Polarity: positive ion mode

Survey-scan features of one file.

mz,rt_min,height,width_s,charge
114.970,0.07,7.9e0,3,-
135.952,0.08,8.1e0,5,-
145.945,0.09,1.9e1,3,-
117.937,0.09,1.2e1,8,-
185.983,0.14,1.5e1,3,-
155.009,0.15,2.7e1,6,-
143.969,0.17,2.3e1,4,-
142.967,0.19,2.0e1,8,-
128.956,0.19,2.3e1,8,-
185.993,0.19,1.9e1,3,-
118.951,0.22,1.2e1,10,-
117.942,0.25,1.3e1,2,-
145.934,0.25,1.4e1,3,-
139.968,0.30,2.0e1,7,-
130.971,0.32,2.1e1,8,-
158.008,0.33,7.9e0,5,-
128.957,0.36,2.4e1,10,-
102.096,0.36,2.0e1,13,-
201.021,0.37,1.1e1,4,-
155.009,0.38,2.6e1,4,-
158.969,0.39,4.6e1,16,-
258.902,0.40,9.2e0,6,-
139.971,0.42,1.3e1,3,-
185.988,0.44,9.6e0,7,-
114.975,0.46,1.0e1,8,-
143.969,0.47,1.7e1,4,-
142.967,0.48,1.8e1,4,-
186.967,0.49,1.5e1,3,-
135.954,0.52,1.3e1,4,-
139.962,0.52,8.1e0,6,-
182.985,0.52,7.9e0,5,-
130.975,0.56,2.1e1,6,-
143.964,0.57,2.0e1,8,-
155.004,0.58,2.8e1,9,-
185.992,0.58,1.2e1,5,-
142.961,0.60,1.2e1,7,-
117.942,0.61,1.3e1,4,-
118.947,0.63,1.2e1,3,-
113.972,0.64,3.7e1,4,-
146.171,0.68,4.4e1,5,-
869.849,0.70,5.5e1,4,-
840.855,0.70,4.0e1,4,-
172.071,0.70,3.9e1,4,-
828.826,0.70,2.2e1,3,-
298.946,0.71,5.7e1,4,-
727.865,0.71,5.6e1,4,-
583.903,0.71,5.3e1,3,-
682.852,0.71,4.5e1,4,-
297.951,0.71,4.4e1,3,-
871.826,0.71,4.2e1,3,1
841.857,0.71,3.9e1,3,-
152.044,0.71,3.7e1,3,-
680.834,0.71,3.0e1,3,-
470.926,0.71,2.9e1,3,-
482.857,0.71,2.8e1,3,-
729.854,0.71,2.3e1,3,-
584.400,0.71,1.3e1,3,-
607.870,0.71,1.1e1,3,-
214.924,0.72,5.1e1,4,-
112.974,0.72,5.1e1,4,-
556.877,0.72,3.6e1,4,-
110.313,0.72,3.2e1,3,-
263.939,0.72,2.9e1,4,-
786.822,0.72,2.7e1,4,-
681.845,0.72,2.6e1,4,-
116.992,0.72,2.6e1,4,-
189.103,0.73,4.9e1,4,-
756.875,0.73,4.8e1,3,-
149.961,0.73,2.5e1,4,-
100.030,0.74,4.9e1,4,-
726.879,0.74,4.7e1,4,-
567.859,0.74,3.5e1,4,-
133.006,0.74,2.4e1,3,-
604.861,0.74,1.5e1,3,-
481.858,0.74,2.4e1,4,-
304.160,0.84,4.7e1,3,-
131.058,0.85,5.8e1,4,-
294.141,0.85,5.0e1,2,-
176.898,0.85,3.7e1,3,-
262.927,0.85,2.3e1,4,-
252.981,0.86,3.4e1,3,-
159.057,0.89,5.2e1,2,-
458.127,0.89,2.7e1,2,-
134.087,0.91,4.0e1,3,-
351.082,0.91,3.0e1,5,-
265.026,0.92,5.4e1,6,-
514.137,0.92,5.2e1,4,-
1006.837,0.92,3.4e1,4,-
157.020,0.92,1.8e1,2,-
187.115,0.93,3.5e1,3,-
1407.957,0.93,3.4e1,4,-
106.053,0.93,1.8e1,6,-
381.559,0.94,5.2e1,3,-
576.113,0.94,4.7e1,4,-
697.229,0.94,3.9e1,2,-
541.151,0.94,2.9e1,4,-
836.136,0.95,3.7e1,5,-
396.052,0.95,3.7e1,3,-
553.072,0.96,3.2e1,4,-
837.148,0.96,3.4e1,7,-
522.943,0.97,3.3e1,3,-
143.039,0.97,2.9e1,7,-
569.131,0.98,3.9e1,4,-
113.027,0.98,3.0e1,3,-
175.123,0.98,2.3e1,3,-
759.003,0.99,3.2e1,4,-
448.186,0.99,2.3e1,5,-
845.124,0.99,1.0e1,4,-
174.903,1.00,2.5e1,3,-
499.126,1.01,3.4e1,11,-
1239.178,1.01,3.0e1,4,-
995.046,1.01,2.4e1,4,-
105.114,1.01,1.6e1,7,-
384.089,1.02,5.4e1,6,1
874.102,1.02,2.2e1,7,-
807.187,1.02,1.4e1,5,-
463.074,1.03,4.0e1,9,-
797.135,1.03,3.6e1,5,-
561.063,1.03,1.8e1,8,-
875.086,1.03,1.4e1,2,-
205.958,1.03,9.1e0,3,-
494.024,1.04,2.0e1,4,-
972.059,1.04,1.3e1,3,-
463.066,1.05,3.5e1,4,-
489.218,1.05,3.1e1,3,-
973.074,1.05,1.0e1,5,-
261.043,1.06,4.3e1,6,-
738.165,1.06,3.1e1,4,-
165.061,1.06,1.5e1,3,-
134.050,1.07,4.1e1,6,-
836.133,1.07,2.6e1,4,-
354.108,1.07,1.6e1,7,-
105.117,1.07,1.5e1,4,-
133.060,1.07,2.8e1,4,-
276.000,1.07,2.5e1,4,-
553.071,1.07,1.7e1,8,-
304.163,1.07,1.4e1,6,-
396.043,1.08,3.5e1,5,-
174.898,1.08,2.7e1,6,-
231.000,1.11,2.7e1,5,-
110.011,1.11,8.1e0,6,-
265.028,1.12,2.6e1,7,-
123.051,1.12,2.8e1,18,-
102.061,1.12,2.4e1,3,-
141.969,1.12,1.5e1,5,-
134.052,1.13,3.1e1,10,-
433.017,1.13,1.2e1,3,-
277.980,1.15,3.3e1,3,-
322.981,1.15,1.8e1,4,-
489.187,1.15,1.1e1,4,-
225.032,1.15,8.9e0,3,-
215.024,1.16,1.3e1,3,-
165.062,1.17,3.0e1,10,-
113.969,1.17,1.2e1,4,-
131.055,1.17,8.6e0,8,-
305.153,1.18,1.2e1,5,-
268.960,1.18,2.0e1,3,-
494.023,1.18,1.4e1,6,-
293.072,1.18,1.2e1,3,-
141.962,1.21,2.3e1,5,-
118.088,1.22,2.4e1,5,-
426.017,1.22,1.1e1,4,-
231.991,1.22,9.1e0,4,-
276.126,1.23,4.9e1,5,-
396.039,1.23,2.1e1,6,-
150.059,1.23,1.5e1,6,-
557.134,1.23,1.2e1,4,-
139.011,1.23,3.6e1,5,-
143.040,1.23,1.6e1,3,-
110.012,1.24,1.0e1,9,-
304.155,1.24,9.1e0,6,-
128.958,1.25,8.1e0,7,-
129.022,1.26,4.8e1,8,-
489.199,1.27,1.1e1,7,-
490.180,1.28,1.2e1,5,-
102.061,1.28,1.1e1,6,-
257.568,1.30,1.3e1,2,-
105.111,1.30,9.1e0,9,-
102.056,1.31,1.3e1,3,-
113.970,1.31,1.2e1,6,-
460.209,1.32,5.1e1,3,-
101.027,1.32,9.1e0,6,-
129.027,1.33,4.5e1,3,-
189.045,1.33,2.8e1,5,-
120.073,1.33,9.0e0,7,-
396.037,1.34,2.1e1,6,-
279.049,1.34,1.4e1,3,-
215.027,1.34,8.5e0,5,-
124.043,1.34,3.5e1,3,-
115.044,1.34,2.4e1,6,-
141.965,1.36,3.8e1,4,-
147.040,1.36,1.1e1,4,-
230.999,1.37,3.9e1,14,-
102.061,1.37,1.4e1,5,-
127.040,1.40,2.0e1,4,-
263.022,1.40,4.7e1,4,-
382.006,1.40,9.1e0,6,-
134.048,1.41,2.6e1,5,-
492.179,1.41,1.0e1,5,-
269.980,1.42,1.4e1,3,-
104.058,1.43,3.0e1,5,-
123.051,1.44,4.4e1,5,-
148.064,1.46,4.4e1,10,-
115.041,1.46,1.4e1,4,-
104.110,1.47,3.8e1,9,-
147.082,1.47,2.6e1,6,-
147.031,1.47,1.4e1,4,-
427.019,1.47,1.1e1,6,-
171.021,1.47,8.1e0,5,-
450.996,1.49,5.8e1,6,-
320.154,1.49,5.1e1,4,-
445.988,1.49,2.3e1,4,-
170.025,1.50,3.6e1,4,-
123.011,1.50,3.2e1,3,-
127.041,1.51,1.2e1,4,-
322.098,1.51,1.0e1,4,-
147.037,1.51,5.5e1,4,-
147.080,1.51,2.4e1,5,-
589.078,1.52,3.8e1,5,-
248.040,1.52,3.7e1,4,-
133.061,1.52,1.4e1,4,-
175.030,1.53,4.3e1,4,-
215.021,1.53,3.2e1,4,-
189.126,1.53,3.1e1,5,-
187.116,1.53,2.5e1,7,-
588.070,1.53,2.0e1,7,-
263.973,1.53,1.5e1,5,-
175.119,1.54,1.1e1,5,-
102.055,1.54,8.8e0,4,-
231.997,1.54,8.1e0,4,-
338.099,1.55,4.7e1,4,-
348.076,1.55,1.8e1,6,-
415.103,1.55,1.4e1,4,-
115.046,1.56,1.1e1,5,-
229.160,1.56,4.3e1,4,-
143.960,1.56,1.6e1,5,-
307.079,1.56,1.1e1,3,-
127.044,1.57,2.3e1,5,-
335.950,1.57,1.5e1,4,-
148.064,1.59,2.5e1,5,-
130.975,1.59,1.2e1,11,-
185.952,1.62,9.2e0,3,-
256.135,1.62,3.0e1,7,-
102.094,1.62,1.4e1,6,-
245.020,1.63,1.0e1,7,-
524.205,1.64,1.7e1,7,-
147.049,1.67,9.6e0,4,-
136.078,1.68,1.2e1,3,-
158.969,1.69,2.1e1,7,-
277.039,1.69,1.9e1,4,-
115.051,1.69,1.2e1,2,-
113.967,1.70,2.1e1,6,-
102.096,1.70,2.1e1,7,-
128.957,1.70,1.6e1,7,-
322.590,1.71,1.2e1,4,-
381.091,1.72,3.1e1,3,-
185.955,1.73,1.6e1,5,-
102.060,1.73,8.1e0,6,-
202.965,1.73,9.0e0,3,-
127.047,1.74,2.2e1,7,-
143.035,1.75,1.2e1,3,-
189.041,1.75,8.1e0,5,-
128.953,1.76,1.5e1,7,-
113.971,1.78,2.5e1,11,-
143.962,1.79,1.1e1,4,-
121.069,1.80,2.2e1,7,-
172.072,1.80,1.2e1,5,-
538.134,1.81,4.8e1,2,-
696.088,1.81,4.5e1,4,-
115.044,1.81,1.2e1,4,-
187.113,1.81,1.1e1,5,-
385.092,1.82,4.3e1,3,-
698.083,1.82,1.2e1,6,-
257.574,1.82,8.1e0,4,-
345.007,1.83,1.5e1,3,-
128.958,1.83,1.2e1,6,-
114.977,1.84,8.1e0,3,-
133.066,1.84,8.5e0,5,-
115.041,1.85,1.4e1,3,-
830.285,1.85,1.3e1,3,-
104.112,1.86,1.4e1,5,-
205.047,1.87,3.4e1,5,-
486.126,1.88,2.2e1,3,-
119.054,1.89,3.3e1,4,-
219.141,1.89,3.2e1,6,-
409.092,1.89,1.9e1,3,-
275.572,1.89,3.5e1,2,-
213.985,1.89,2.7e1,5,-
189.962,1.89,2.5e1,6,-
148.068,1.89,1.5e1,3,-
259.046,1.90,2.1e1,3,-
247.140,1.91,4.2e1,7,-
113.970,1.91,2.7e1,4,-
277.028,1.91,1.0e1,5,-
387.945,1.91,8.1e0,4,-
430.160,1.92,3.8e1,3,-
233.155,1.92,2.5e1,5,-
170.049,1.93,3.3e1,3,-
205.041,1.94,3.2e1,5,-
148.061,1.95,8.8e0,8,-
669.077,1.95,8.1e0,5,-
121.069,1.98,4.3e1,5,-
411.019,1.99,3.1e1,3,-
322.093,1.99,1.0e1,5,-
916.329,2.00,3.7e1,4,-
104.110,2.00,1.5e1,2,-
258.149,2.02,3.4e1,3,-
233.157,2.03,4.0e1,4,-
252.115,2.03,1.8e1,4,-
116.076,2.04,4.2e1,5,-
370.182,2.04,2.0e1,2,-
474.228,2.05,1.9e1,4,-
613.148,2.06,8.1e0,4,-
130.972,2.06,1.9e1,4,-
102.093,2.07,1.9e1,7,-
155.010,2.08,1.6e1,5,-
405.074,2.08,1.1e1,3,-
246.157,2.10,2.5e1,5,-
143.123,2.11,8.1e0,3,-
428.035,2.11,3.9e1,6,-
719.082,2.11,3.8e1,3,-
718.086,2.11,3.7e1,4,-
427.031,2.11,2.1e1,3,-
476.004,2.12,1.5e1,5,-
130.057,2.12,1.1e1,5,-
251.111,2.13,1.7e1,3,-
123.049,2.13,1.1e1,3,-
721.087,2.13,9.1e0,4,-
423.129,2.15,8.1e0,3,-
422.120,2.16,2.3e1,3,-
384.016,2.16,1.0e1,5,-
322.100,2.16,1.0e1,7,-
478.115,2.17,3.9e1,4,-
102.097,2.17,2.3e1,3,-
130.968,2.17,2.0e1,8,-
158.968,2.18,3.3e1,10,-
128.957,2.18,3.1e1,8,-
143.965,2.19,1.1e1,5,-
114.974,2.19,1.0e1,8,-
307.086,2.21,1.3e1,4,-
304.162,2.22,1.0e1,6,-
270.143,2.22,8.3e0,6,-
574.141,2.23,1.1e1,6,-
120.079,2.23,9.1e0,8,-
491.205,2.26,2.9e1,4,-
275.128,2.26,8.1e0,6,-
153.021,2.27,1.3e1,5,-
130.048,2.27,8.1e0,6,-
296.137,2.27,3.5e1,4,-
358.216,2.28,1.8e1,4,-
490.135,2.28,1.0e1,2,-
130.058,2.30,1.0e1,4,-
539.147,2.31,1.0e1,5,-
128.955,2.32,2.2e1,5,-
111.028,2.32,1.1e1,4,-
158.966,2.34,4.2e1,5,-
314.192,2.37,2.8e1,3,-
215.145,2.37,2.7e1,7,-
143.039,2.38,8.1e0,4,-
271.084,2.38,2.9e1,4,-
112.968,2.38,9.1e0,4,-
217.159,2.39,5.7e1,3,-
158.970,2.40,4.4e1,7,-
321.099,2.42,5.1e1,5,-
328.202,2.42,3.5e1,5,-
130.973,2.43,2.6e1,6,-
121.089,2.43,2.4e1,3,-
386.003,2.43,9.1e0,5,-
158.966,2.44,3.9e1,3,-
215.142,2.44,2.9e1,5,-
138.060,2.45,4.0e1,5,-
375.193,2.45,2.1e1,5,-
128.955,2.46,2.4e1,12,-
248.139,2.46,1.4e1,4,-
390.202,2.47,2.0e1,3,-
111.022,2.47,1.2e1,3,-
102.094,2.48,2.7e1,10,-
186.959,2.49,1.5e1,3,-
114.980,2.49,8.1e0,5,-
573.090,2.49,3.4e1,4,-
153.023,2.49,2.0e1,5,-
155.008,2.49,1.8e1,4,-
116.071,2.50,2.8e1,5,-
517.108,2.50,2.8e1,3,-
189.961,2.52,2.3e1,2,-
268.117,2.52,1.2e1,3,-
446.241,2.55,8.1e0,3,-
131.056,2.55,5.4e1,5,-
107.054,2.55,2.6e1,5,-
746.381,2.55,2.1e1,7,-
398.172,2.56,8.1e0,3,-
185.987,2.57,1.0e1,5,-
379.163,2.59,3.7e1,3,-
195.128,2.59,2.5e1,4,-
348.182,2.59,2.3e1,3,-
219.141,2.59,1.9e1,2,-
403.232,2.59,8.1e0,3,-
158.965,2.60,4.1e1,9,-
344.095,2.60,3.2e1,3,-
130.974,2.60,2.1e1,5,-
